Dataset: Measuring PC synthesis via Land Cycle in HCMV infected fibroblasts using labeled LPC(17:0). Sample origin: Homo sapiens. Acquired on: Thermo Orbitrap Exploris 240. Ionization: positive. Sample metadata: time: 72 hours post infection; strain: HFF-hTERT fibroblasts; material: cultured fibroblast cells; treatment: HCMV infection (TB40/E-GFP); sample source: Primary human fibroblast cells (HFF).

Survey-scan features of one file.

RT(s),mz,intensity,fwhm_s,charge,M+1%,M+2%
155,234.1619,1.0e5,30,-,-,-
155,516.2434,1.0e5,40,-,-,-
155,291.2319,1.2e5,29,-,-,-
155,574.2941,1.0e5,35,-,-,-
156,282.9050,7.6e4,69,-,-,-
157,211.1692,9.4e4,26,-,-,-
157,437.1761,8.6e4,27,1,41,-
157,214.9176,7.2e4,55,-,-,-
163,278.8931,7.4e4,80,-,-,-
165,390.1702,8.8e4,35,-,-,-
167,343.1541,8.8e4,25,-,-,-
170,365.1360,2.6e5,17,-,-,-
170,444.2747,2.4e5,3,1,23,-
170,790.5890,8.9e4,19,-,-,-
170,280.2634,8.4e4,37,-,-,-
175,200.2009,2.2e5,37,-,-,-
175,237.1849,2.0e5,29,-,-,-
175,303.2319,6.8e4,48,-,-,-
182,333.3346,7.5e4,38,-,-,-
186,708.4895,1.0e5,20,-,-,-
186,752.5159,7.4e4,23,-,-,-
187,345.1849,3.0e5,35,1,26,-
189,332.3312,2.6e5,40,-,-,-
189,664.4632,1.2e5,25,-,-,-
190,259.1540,6.6e5,26,1,17,-
190,463.3461,1.2e5,13,-,-,-
190,315.1956,7.4e4,31,-,-,-
191,378.2488,9.7e4,27,-,-,-
193,399.2508,9.0e5,26,1,19,-
193,462.3426,4.4e5,18,-,-,-
193,301.1410,1.6e5,28,-,-,-
193,448.3269,1.1e5,9,-,-,-
193,380.2796,8.8e4,18,1,29,-
193,267.1719,7.4e4,21,-,-,-
193,420.2957,6.9e4,13,-,-,-
194,620.4370,1.3e5,27,1,38,-
195,576.4106,1.4e5,21,1,32,-
196,318.3003,2.1e5,40,1,26,-
200,282.2791,9.3e4,43,-,-,-
200,532.3844,8.5e4,31,-,-,-
201,605.3364,7.5e4,20,-,-,-
204,569.2956,6.9e4,35,-,-,-
206,468.3085,1.7e5,30,-,-,-
206,421.2222,1.0e5,33,-,-,-
206,488.3582,6.9e4,29,-,-,-
206,604.3329,2.3e5,33,-,-,-
206,443.2041,9.1e4,38,-,-,-
210,500.2772,9.0e4,54,-,-,-
213,513.8426,4.3e5,3,-,-,-
232,288.9220,1.4e5,156,-,-,-
235,343.2115,8.2e4,12,-,-,-
237,441.1885,3.4e5,20,1,25,9
237,491.3410,2.2e5,3,-,-,-
237,452.2772,1.2e5,4,-,-,-
237,305.2686,9.1e4,11,-,-,-
238,374.3629,1.8e5,45,-,-,-
238,374.3435,7.2e4,16,-,-,-
239,699.3586,1.8e5,25,-,-,-
239,495.3275,1.7e5,25,-,-,-
240,341.1245,9.0e4,23,-,-,-
242,259.1539,6.0e5,23,1,15,-
242,217.0343,4.3e5,21,-,-,-
242,827.4399,3.0e5,18,1,50,17
242,269.1383,2.4e5,23,-,-,-
242,463.3096,1.3e5,7,-,-,-
242,284.3311,9.5e4,16,-,-,-
243,273.0968,8.1e5,23,1,14,-
243,494.3241,5.0e5,37,-,-,-
243,213.0757,3.4e5,23,1,15,-
243,502.3369,1.3e5,7,-,-,-
243,491.3740,6.8e4,14,2,88,-
244,286.3104,2.0e5,20,-,-,-
244,522.3189,1.1e5,25,1,35,-
244,301.2161,9.7e4,16,-,-,-
244,700.3622,9.4e4,11,-,-,-
244,490.3374,6.9e5,15,-,-,-
244,462.3061,4.1e5,19,-,-,-
244,506.3593,2.1e5,16,-,-,-
244,447.2702,1.3e5,6,-,-,-
244,517.3003,8.9e4,14,-,-,-
244,716.3853,8.1e4,10,-,-,-
244,487.1852,6.9e4,6,-,-,-
245,280.2635,9.3e4,11,-,-,-
245,329.2111,9.1e4,21,-,-,-
246,721.3405,1.1e5,19,-,-,-
247,476.3217,2.2e5,11,-,-,-
250,482.3241,1.2e5,23,1,26,-
252,608.2273,8.7e4,25,-,-,-
253,546.3272,9.1e4,18,1,32,-
254,547.2600,9.7e4,21,-,-,-
255,524.2747,6.4e5,23,1,29,-
255,361.2738,4.6e5,22,-,-,-
255,548.2749,3.7e5,25,1,31,-
255,527.2962,3.1e5,23,-,-,-
255,385.2738,2.8e5,23,-,-,-
255,568.3397,1.1e5,19,1,38,-
256,546.2567,3.0e5,23,-,-,-
256,570.2567,1.5e5,22,1,39,-
257,526.2929,9.3e5,23,-,-,-
257,544.3397,3.3e5,21,1,35,-
257,356.3523,2.8e5,23,1,31,-
257,390.3579,2.5e5,19,1,23,-
257,688.5206,1.8e5,12,1,42,-
257,548.3346,1.3e5,16,-,-,-
257,372.1594,1.2e5,14,1,33,-
257,776.5731,1.0e5,12,-,-,-
257,478.2930,9.5e4,13,1,27,-
257,520.3949,8.6e4,11,2,74,-
257,557.2856,6.8e4,7,-,-,-
258,520.3398,1.9e5,18,1,26,-
258,732.5468,1.7e5,13,1,40,-
258,362.2772,1.2e5,20,-,-,-
258,386.2773,8.5e4,18,-,-,-
260,299.2580,8.2e4,26,-,-,-
262,360.3625,1.9e5,16,1,25,-
262,644.4945,1.7e5,13,1,45,-
263,390.1702,8.1e4,14,-,-,-
264,311.1794,2.5e5,18,1,30,-
264,572.3347,2.0e5,17,1,38,-
264,221.1172,7.2e4,40,-,-,-
265,321.2400,1.0e5,25,-,-,-
266,273.0911,5.3e5,16,1,20,-
266,530.2877,4.2e5,16,-,-,-
266,481.2068,2.0e5,21,1,33,-
266,556.4419,2.0e5,12,1,32,-
266,600.4681,2.0e5,13,1,36,-
266,221.0080,1.3e5,21,-,-,-
266,735.2878,9.9e4,13,-,-,-
266,596.3348,8.9e4,15,1,34,-
266,741.3046,8.2e4,16,-,-,-
266,554.2880,2.6e5,15,-,-,-
266,552.2698,1.7e5,15,1,29,-
266,313.2737,1.7e5,26,-,-,-
266,653.3412,1.4e5,14,-,-,-
266,572.2725,1.2e5,15,1,34,-
266,337.1563,1.2e5,12,-,-,-
266,508.3397,1.1e5,17,-,-,-
266,323.2557,9.4e4,22,-,-,-
266,706.4526,7.8e4,14,-,-,-
267,673.3171,4.9e5,22,1,36,-
267,425.1443,1.4e5,21,1,25,-
267,334.3105,1.0e5,18,1,36,-
267,389.2688,9.3e4,15,-,-,-
267,399.3580,7.0e4,15,-,-,-
267,388.2928,6.8e4,13,-,-,-
267,416.2946,1.3e5,12,1,36,-
267,348.3381,8.9e4,15,-,-,-
267,296.2948,7.9e4,16,-,-,-
267,576.2699,7.8e4,13,-,-,-
268,228.2322,2.3e5,18,-,-,-
268,531.2910,1.3e5,18,-,-,-
268,574.2517,1.1e5,15,-,-,-
268,549.4157,8.2e4,10,2,68,-
268,419.2415,7.7e4,16,-,-,-
269,570.3554,1.1e5,16,-,-,-
269,528.3086,7.1e5,16,1,29,7
270,347.3350,6.9e5,18,-,-,-
270,550.2906,2.9e5,16,1,29,-
270,611.3426,2.8e5,12,-,-,-
270,387.2895,2.2e5,16,-,-,-
270,512.4156,1.9e5,14,1,33,-
270,328.3211,1.1e5,14,-,-,-
270,580.3610,1.1e5,15,-,-,-
270,298.3104,8.7e4,15,-,-,-
271,446.4204,1.6e5,11,-,-,-
271,696.4447,8.3e4,9,1,47,-
271,476.2748,1.5e5,13,-,-,-
271,468.3895,1.2e5,13,-,-,-
272,612.3458,1.1e5,11,-,-,-
272,643.3324,9.4e4,11,-,-,-
272,745.4562,7.2e4,9,-,-,-
273,665.3144,1.8e5,9,1,49,-
273,454.2929,2.8e5,14,1,30,-
273,424.3634,1.0e5,10,-,-,-
273,404.4008,7.1e4,11,-,-,-
274,744.4531,1.4e5,9,-,-,-
274,519.3252,7.6e4,15,-,-,-
275,213.0757,7.0e5,11,-,-,-
275,660.3591,3.6e5,11,1,37,12
275,690.4574,1.9e5,11,1,57,-
275,325.2349,1.8e5,13,-,-,-
275,285.2423,1.5e5,11,-,-,-
275,455.4570,8.7e4,8,-,-,-
276,336.3261,5.7e5,13,1,23,-
276,524.2725,5.7e5,13,-,-,-
276,648.4234,5.3e5,13,1,35,7
276,505.3120,3.7e5,12,-,-,-
276,556.3032,1.5e5,13,1,37,-
276,376.3186,1.2e5,13,-,-,-
276,598.3504,8.7e4,13,-,-,-
276,578.4367,8.7e4,8,-,-,-
276,930.5060,6.9e4,10,-,-,-
276,481.3119,4.9e5,14,1,16,-
276,363.2895,3.9e5,12,-,-,-
276,524.3347,3.5e5,11,1,34,-
276,546.3556,3.2e5,14,-,-,-
276,746.5627,8.0e4,8,-,-,-
276,319.2995,7.4e4,14,-,-,-
276,695.4131,7.2e4,12,1,70,-
277,608.3923,4.4e5,13,-,-,-
277,430.3164,3.9e5,11,1,27,-
277,402.2852,3.5e5,9,1,24,-
277,707.3977,1.7e5,8,1,54,-
277,438.3790,1.4e5,28,-,-,-
277,416.3008,1.1e5,11,-,-,-
277,394.3529,1.1e5,28,-,-,-
277,578.9382,1.0e5,6,-,-,-
277,214.0791,9.0e4,9,-,-,-
277,377.3259,7.1e4,22,-,-,-
278,360.3747,5.3e5,10,-,-,-
278,319.2842,2.6e5,11,1,22,-
278,594.3766,1.7e5,13,-,-,-
278,213.0369,1.4e5,12,-,-,-
278,834.2396,1.2e5,13,-,-,-
278,354.4096,1.2e5,11,-,-,-
278,572.4365,9.7e4,7,-,-,-
278,506.3144,8.7e4,10,-,-,-
278,549.2758,8.6e4,13,-,-,-
278,363.3105,8.6e4,15,-,-,-
278,498.2567,7.5e4,14,-,-,-
278,339.2894,8.2e5,13,-,-,-
278,518.3216,3.1e5,13,-,-,-
278,381.1674,2.3e5,11,-,-,-
278,311.1855,1.4e5,8,-,-,-
278,385.2584,1.2e5,11,-,-,-
278,364.2928,9.1e4,12,-,-,-
278,542.4261,8.6e4,5,-,-,-
278,654.2303,7.1e4,11,-,-,-
279,702.5362,1.1e5,10,1,40,-
279,281.2474,1.0e5,27,-,-,-
279,446.3382,9.9e4,11,-,-,-
279,241.0682,4.5e5,11,1,18,-
279,614.4837,1.4e5,13,-,-,-
279,609.3958,1.4e5,11,-,-,-
279,518.2549,9.0e4,12,-,-,-
279,616.4629,7.9e4,21,-,-,-
279,442.3162,6.9e4,13,-,-,-
279,448.2695,6.8e4,6,-,-,-
280,586.2428,1.3e5,13,-,-,-
280,547.3586,1.2e5,14,-,-,-
280,401.3788,1.0e5,10,-,-,-
280,606.3765,9.7e4,11,-,-,-
280,376.3785,7.9e4,9,-,-,-
281,503.2940,3.2e5,13,-,-,-
281,554.3243,1.1e5,10,-,-,-
281,610.2423,7.2e4,11,-,-,-
281,402.3756,3.4e5,11,1,27,-
281,372.3472,2.8e5,13,1,24,-
281,340.2927,2.2e5,13,-,-,-
281,574.3497,1.4e5,11,1,38,-
281,297.2402,9.8e4,8,-,-,-
282,275.2580,8.1e5,11,1,23,-
282,622.4082,2.8e5,16,1,31,-
282,583.3242,2.4e5,11,1,42,-
282,524.3609,2.4e5,17,-,-,-
282,312.3624,1.7e5,11,-,-,-
282,607.4578,1.5e5,6,2,44,-
282,601.3343,1.2e5,9,-,-,-
282,658.5099,1.1e5,14,-,-,-
282,674.4390,8.6e4,11,-,-,-
282,592.2596,8.0e4,14,-,-,-
282,271.1061,8.0e4,9,-,-,-
282,586.4524,7.6e4,21,-,-,-
282,336.3112,7.2e4,11,-,-,-
282,571.4608,7.0e4,9,-,-,-
283,352.3210,2.7e5,9,1,27,-
283,623.3169,1.5e5,12,1,39,-
283,341.3050,1.3e5,12,1,30,-
283,576.2675,7.2e4,9,-,-,-
283,303.2318,2.5e5,14,1,24,-
283,253.2137,1.5e5,11,-,-,-
283,667.3093,7.2e4,7,-,-,-
284,570.4574,1.5e5,15,-,-,-
284,531.3275,1.3e5,11,-,-,-
284,550.3504,5.8e5,11,1,33,-
284,630.4787,6.9e4,19,-,-,-
285,674.3389,9.1e5,7,1,38,11
285,716.4583,2.8e5,10,1,37,-
285,758.4323,2.5e5,8,1,63,21
285,679.2939,1.9e5,8,1,44,-
285,526.4313,1.7e5,14,1,29,-
285,620.3919,1.5e5,11,-,-,-
285,389.3052,1.4e5,9,1,38,-
285,301.2162,1.2e5,9,-,-,-
285,637.4272,1.2e5,14,-,-,-
285,744.4164,9.9e4,9,-,-,-
286,314.3417,8.5e5,10,1,26,-
286,433.2561,6.0e5,9,1,28,-
286,532.3034,2.1e5,10,-,-,-
286,530.3241,3.7e5,11,-,-,-
286,297.0909,2.1e5,13,1,27,-
286,657.3119,1.3e5,8,-,-,-
286,552.2674,1.0e5,13,-,-,-
287,636.4239,3.0e5,14,-,-,-
287,634.4078,2.4e5,17,1,38,-
287,512.3946,2.1e5,8,1,33,-
287,552.3061,1.9e5,9,1,27,-
287,281.1383,1.8e5,8,-,-,-
287,455.2380,1.6e5,9,-,-,-
287,372.2897,1.3e5,10,-,-,-
287,365.3162,1.2e5,11,-,-,-
287,574.2880,7.4e4,10,-,-,-
288,411.2742,5.3e5,9,1,25,-
288,508.3034,3.8e5,9,1,28,-
288,337.2010,3.4e5,11,1,27,-
288,355.0699,1.6e5,14,1,28,-
288,285.2213,1.3e5,12,-,-,-
288,482.4051,1.3e5,21,-,-,-
288,371.1013,9.3e4,24,-,-,-
288,741.3051,8.2e4,11,-,-,-
288,530.2858,1.9e5,11,1,30,-
288,367.2843,1.8e5,9,-,-,-
288,269.2475,1.3e5,10,-,-,-
288,473.2485,9.1e4,9,-,-,-
288,636.4786,9.1e4,7,2,81,-
288,728.4581,7.8e4,11,-,-,-
289,499.2174,3.8e5,13,1,31,-
289,451.2667,3.2e5,9,1,26,-
289,713.3060,1.2e5,10,1,33,-
289,430.3892,1.1e5,11,1,41,-
289,425.1443,1.0e5,12,-,-,-
289,325.1587,8.8e4,11,-,-,-
289,735.2875,7.9e4,12,1,42,-
290,313.0190,1.5e5,11,-,-,-
290,688.4263,1.5e5,14,-,-,-
290,530.4052,1.3e5,9,-,-,-
290,263.2369,1.1e5,32,-,-,-
290,289.2526,9.3e4,13,-,-,-
290,848.6309,8.2e4,7,-,-,-
290,235.1329,7.1e4,8,-,-,-
290,443.1548,7.0e4,12,-,-,-
290,666.4343,1.0e5,10,1,50,-
290,369.0817,9.2e4,11,-,-,-
290,365.3051,7.0e4,9,-,-,-
291,355.2820,2.8e5,9,1,26,-
291,526.3149,1.4e5,25,-,-,-
291,638.4030,8.6e4,9,-,-,-
292,438.2980,2.1e5,9,1,26,-
292,242.2478,8.4e4,20,-,-,-
292,328.2959,8.2e4,9,-,-,-
292,665.4997,8.0e4,6,2,70,-
293,344.3160,4.1e5,10,1,21,-
293,698.4607,3.7e5,8,1,36,-
293,506.3244,1.7e5,10,-,-,-
293,760.5788,1.4e5,6,1,41,-
293,333.2999,1.1e5,16,-,-,-
293,350.2779,9.3e4,9,-,-,-
293,804.6042,8.2e4,6,1,36,-
293,420.3320,7.7e4,8,-,-,-
293,662.4394,3.3e5,11,-,-,-
293,283.2631,3.0e5,11,1,21,-
293,280.2635,2.6e5,10,-,-,-
293,510.3555,1.7e5,12,1,28,-
293,716.5521,1.4e5,8,-,-,-
293,548.3714,1.2e5,17,-,-,-
293,678.4346,7.3e4,9,1,45,-
294,459.2953,2.6e5,7,1,30,-
294,560.4157,1.2e5,8,-,-,-
294,385.2221,9.4e4,8,-,-,-
295,481.2774,1.2e5,6,1,27,-
295,289.2737,7.1e4,16,-,-,-
296,237.2213,1.2e5,22,-,-,-
297,418.3892,7.2e5,9,1,26,-
297,660.4236,8.3e4,9,-,-,-
298,390.3136,2.1e5,8,-,-,-
298,672.5256,1.8e5,6,1,45,-
298,652.4454,1.5e5,13,-,-,-
298,628.4994,2.1e5,7,1,46,-
298,482.3606,2.0e5,11,-,-,-
298,932.5212,1.3e5,5,1,49,-
298,400.3786,8.8e4,11,-,-,-
298,219.2107,7.3e4,23,-,-,-
299,259.2419,4.1e5,8,1,19,-
299,724.4763,2.2e5,7,1,47,-
299,654.4341,1.6e5,9,-,-,-
299,663.4424,1.1e5,16,-,-,-
299,271.2056,9.6e4,10,-,-,-
299,641.3529,8.5e4,6,-,-,-
299,392.3104,7.2e4,8,-,-,-
299,692.4500,7.2e4,16,-,-,-
300,287.2369,1.9e5,14,-,-,-
300,427.3032,8.5e4,6,-,-,-
300,475.2971,8.0e4,17,-,-,-
301,464.3135,1.1e5,16,-,-,-
301,327.2296,7.7e4,8,-,-,-
301,300.2897,7.1e4,9,-,-,-
301,584.4731,2.2e5,8,1,26,-
301,534.4514,1.8e5,7,1,36,-
301,381.2977,1.3e5,9,1,32,-
301,406.3679,8.8e4,11,-,-,-
302,305.2475,8.4e5,11,1,22,-
302,382.4407,5.3e5,7,1,22,-
302,679.4180,2.8e5,6,1,48,15
302,758.5568,2.2e5,6,1,54,-
302,540.4468,2.2e5,8,1,39,-
302,700.4588,2.0e5,6,1,41,-
302,694.4655,1.8e5,8,1,42,-
302,500.3944,1.5e5,23,-,-,-
302,447.2716,1.5e5,7,-,-,-
302,351.2167,1.4e5,6,-,-,-
